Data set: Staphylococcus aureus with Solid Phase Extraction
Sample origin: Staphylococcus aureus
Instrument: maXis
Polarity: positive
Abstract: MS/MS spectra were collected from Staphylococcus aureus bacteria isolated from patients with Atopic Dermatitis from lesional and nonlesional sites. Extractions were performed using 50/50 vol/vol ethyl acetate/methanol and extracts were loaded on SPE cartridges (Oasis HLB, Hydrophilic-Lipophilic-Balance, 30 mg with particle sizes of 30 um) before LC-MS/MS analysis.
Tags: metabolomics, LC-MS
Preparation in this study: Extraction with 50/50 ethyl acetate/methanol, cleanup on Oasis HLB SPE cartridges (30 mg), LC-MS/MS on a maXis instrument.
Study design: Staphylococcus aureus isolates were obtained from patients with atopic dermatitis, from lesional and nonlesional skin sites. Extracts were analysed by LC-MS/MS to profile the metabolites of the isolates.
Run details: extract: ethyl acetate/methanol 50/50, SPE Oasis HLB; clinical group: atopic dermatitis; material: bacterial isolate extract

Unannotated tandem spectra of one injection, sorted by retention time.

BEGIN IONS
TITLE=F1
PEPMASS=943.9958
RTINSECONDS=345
176.036 8
296.948 7
323.135 9
379.959 9
401.106 6
430.305 5
506.945 7
546.805 10
576.773 4
699.365 11
762.506 7
767.355 7
814.352 7
943.985 100
END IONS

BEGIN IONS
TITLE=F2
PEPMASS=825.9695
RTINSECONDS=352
162.019 5
219.032 5
238.959 5
248.888 6
285.202 10
287.134 7
300.168 8
359.932 7
426.229 6
437.210 5
457.197 7
581.967 8
620.248 8
825.968 100
END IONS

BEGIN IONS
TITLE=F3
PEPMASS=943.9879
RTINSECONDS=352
223.143 28
240.925 18
242.145 20
342.973 10
424.838 22
455.122 11
456.783 7
523.361 9
538.770 14
652.149 15
754.488 12
774.870 14
883.565 10
943.994 100
END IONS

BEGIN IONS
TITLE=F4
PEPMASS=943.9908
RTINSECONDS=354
164.940 12
240.990 6
242.880 9
277.052 6
366.225 5
453.212 8
562.053 8
628.044 6
670.818 6
881.984 8
904.081 4
927.027 4
941.505 7
943.985 100
END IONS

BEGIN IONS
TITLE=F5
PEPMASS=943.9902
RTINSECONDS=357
267.094 12
311.129 8
438.203 13
445.144 12
473.121 10
577.130 7
604.067 6
627.088 11
725.025 10
739.966 7
841.110 11
909.308 7
941.246 10
943.990 100
END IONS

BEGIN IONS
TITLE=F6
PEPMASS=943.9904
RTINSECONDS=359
151.002 13
180.072 8
195.008 14
234.891 6
293.242 13
324.892 6
346.043 7
417.796 7
460.770 6
604.965 6
634.952 6
767.465 9
940.416 6
943.991 100
END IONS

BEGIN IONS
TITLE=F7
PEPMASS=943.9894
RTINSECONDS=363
147.104 5
275.212 8
312.174 14
409.160 10
447.270 14
528.788 6
537.502 6
579.554 11
581.055 8
767.453 9
835.047 8
883.381 6
941.366 5
943.998 100
END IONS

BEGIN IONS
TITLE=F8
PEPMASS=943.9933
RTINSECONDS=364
142.932 13
173.129 27
279.019 27
368.986 20
375.148 17
537.020 10
564.911 26
657.743 10
705.427 12
708.028 7
779.253 8
826.789 10
865.264 7
943.999 100
END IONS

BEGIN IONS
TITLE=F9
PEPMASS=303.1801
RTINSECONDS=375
139.027 15
151.871 7
218.248 8
222.780 7
233.980 7
246.127 18
248.876 16
285.166 19
301.161 16
303.180 100
END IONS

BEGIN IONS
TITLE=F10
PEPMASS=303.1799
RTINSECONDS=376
155.025 20
157.148 6
171.012 14
172.022 11
301.142 10
301.198 17
303.179 100
END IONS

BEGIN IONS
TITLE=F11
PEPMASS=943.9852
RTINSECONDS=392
173.135 16
203.112 14
277.951 20
286.141 19
312.127 14
326.229 15
342.221 17
490.151 12
546.999 20
682.306 16
768.078 23
940.492 13
941.492 20
943.994 100
END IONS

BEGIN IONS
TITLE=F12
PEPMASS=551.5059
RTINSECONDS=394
95.086 22
127.949 7
158.004 7
217.900 4
288.934 18
533.151 11
551.500 100
END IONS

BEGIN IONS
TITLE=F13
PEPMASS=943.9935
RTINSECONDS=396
112.051 9
208.943 8
282.864 7
296.888 7
372.996 8
374.695 11
565.518 7
639.236 9
699.405 16
739.879 14
854.674 10
921.373 7
923.754 8
943.988 100
END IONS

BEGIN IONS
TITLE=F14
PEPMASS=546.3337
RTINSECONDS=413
263.048 54
319.107 61
320.114 21
375.174 100
376.172 13
430.996 16
431.183 25
431.234 52
432.235 22
433.232 13
487.296 55
488.228 24
488.287 27
509.290 10
END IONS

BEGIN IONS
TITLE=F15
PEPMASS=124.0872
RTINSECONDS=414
123.850 29
124.087 100
END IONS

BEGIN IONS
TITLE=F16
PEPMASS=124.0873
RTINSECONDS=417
113.967 6
124.088 100
END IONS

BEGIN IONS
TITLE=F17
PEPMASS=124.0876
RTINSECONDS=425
124.066 17
124.086 100
END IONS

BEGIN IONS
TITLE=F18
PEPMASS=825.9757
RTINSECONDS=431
198.975 40
212.930 16
245.885 13
263.898 19
264.900 13
266.877 14
335.900 21
347.928 14
525.225 12
558.805 12
693.983 12
767.492 21
768.337 14
825.966 100
END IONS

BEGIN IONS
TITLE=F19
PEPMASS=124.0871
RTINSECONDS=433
79.597 5
122.112 8
124.085 100
END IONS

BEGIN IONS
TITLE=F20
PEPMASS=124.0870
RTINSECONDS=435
107.060 11
124.088 100
END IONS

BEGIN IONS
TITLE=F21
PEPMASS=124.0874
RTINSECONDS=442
100.193 4
124.086 100
END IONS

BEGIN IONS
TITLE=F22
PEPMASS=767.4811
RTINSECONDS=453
198.975 41
216.985 11
287.197 11
299.248 13
305.083 10
439.177 13
451.215 13
487.146 10
497.223 8
503.273 9
764.424 8
764.532 8
765.482 8
767.480 100
END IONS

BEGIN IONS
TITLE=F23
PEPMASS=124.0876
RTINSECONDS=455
115.967 11
124.087 100
END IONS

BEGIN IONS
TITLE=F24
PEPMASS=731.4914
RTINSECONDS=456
101.023 7
109.099 7
134.991 7
171.965 7
195.003 100
200.968 6
213.016 7
325.107 7
429.222 7
497.262 9
537.510 11
559.474 10
729.921 8
731.491 80
END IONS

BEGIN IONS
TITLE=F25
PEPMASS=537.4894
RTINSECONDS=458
95.085 14
96.093 10
111.120 12
125.135 7
137.110 10
138.132 13
165.154 10
184.893 12
207.065 10
282.274 10
440.848 8
479.333 9
535.312 9
537.493 100
END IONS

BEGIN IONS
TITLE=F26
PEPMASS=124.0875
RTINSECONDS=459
124.041 16
124.088 100
END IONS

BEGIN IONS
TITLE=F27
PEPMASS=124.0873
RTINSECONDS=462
76.550 3
124.087 100
END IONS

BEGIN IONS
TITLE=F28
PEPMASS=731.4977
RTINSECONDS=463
176.996 4
194.984 21
195.007 100
196.012 5
313.265 4
355.871 7
469.359 4
489.256 5
537.408 6
537.487 12
538.487 12
559.464 8
647.062 5
729.968 5
END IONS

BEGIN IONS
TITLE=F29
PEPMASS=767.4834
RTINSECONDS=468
87.042 10
97.102 9
198.976 54
216.986 25
423.185 12
441.191 8
475.258 6
476.240 5
498.532 8
503.272 7
552.447 8
731.394 6
765.508 8
767.488 100
END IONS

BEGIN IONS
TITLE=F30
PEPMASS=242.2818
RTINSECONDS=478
185.166 6
202.185 22
242.279 100
END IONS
